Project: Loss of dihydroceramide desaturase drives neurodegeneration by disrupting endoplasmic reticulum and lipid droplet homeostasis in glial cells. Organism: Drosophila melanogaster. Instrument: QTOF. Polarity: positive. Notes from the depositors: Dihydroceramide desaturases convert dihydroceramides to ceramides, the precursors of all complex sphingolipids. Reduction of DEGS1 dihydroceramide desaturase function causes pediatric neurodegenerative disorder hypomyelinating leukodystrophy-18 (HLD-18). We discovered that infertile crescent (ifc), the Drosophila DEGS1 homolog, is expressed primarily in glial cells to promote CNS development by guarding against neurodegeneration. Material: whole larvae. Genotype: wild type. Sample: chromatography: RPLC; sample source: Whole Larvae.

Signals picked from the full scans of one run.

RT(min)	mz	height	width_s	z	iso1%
4.65	390.322	1.4e3	7	-	-
4.65	411.250	1.4e3	6	-	-
4.66	395.275	4.5e3	5	1	39
4.71	482.405	1.5e3	6	1	50
4.72	372.348	4.2e3	6	-	-
4.73	394.331	2.1e3	6	1	41
4.74	511.450	2.0e3	5	1	51
4.74	473.468	1.6e3	5	1	39
4.74	497.435	1.4e3	5	1	47
4.76	110.009	3.7e3	217	-	-
4.78	489.227	8.3e3	5	1	36
4.78	57.070	1.6e3	4	-	-
4.79	506.254	7.8e3	5	1	31
4.79	590.348	7.0e3	5	1	44
4.79	576.332	6.9e3	6	1	41
4.79	562.317	1.9e3	5	1	33
4.82	341.269	5.6e3	6	-	-
4.83	595.318	1.7e3	7	1	38
4.83	425.347	1.4e3	10	-	-
4.84	395.277	7.7e3	6	1	26
4.84	411.251	2.5e3	6	-	-
4.84	474.416	1.8e3	4	1	25
4.85	390.322	3.9e3	6	1	24
4.85	355.284	1.9e3	6	-	-
4.85	342.272	1.5e3	8	-	-
4.86	424.343	4.6e3	11	-	-
4.86	85.028	2.3e3	6	-	-
4.86	373.295	2.1e3	6	-	-
4.91	93.038	1.9e3	2	-	-
4.96	425.214	3.7e3	19	-	-
4.96	461.304	1.4e3	5	1	42
4.97	410.290	4.0e3	6	-	-
4.97	448.247	1.6e3	6	-	-
4.98	432.273	2.8e3	6	1	38
4.99	441.189	1.9e3	9	-	-
5.00	504.353	3.1e3	12	-	-
5.01	529.379	1.4e3	8	2	47
5.02	420.325	1.6e3	6	-	-
5.04	399.359	8.6e3	6	-	-
5.05	357.348	1.8e3	6	-	-
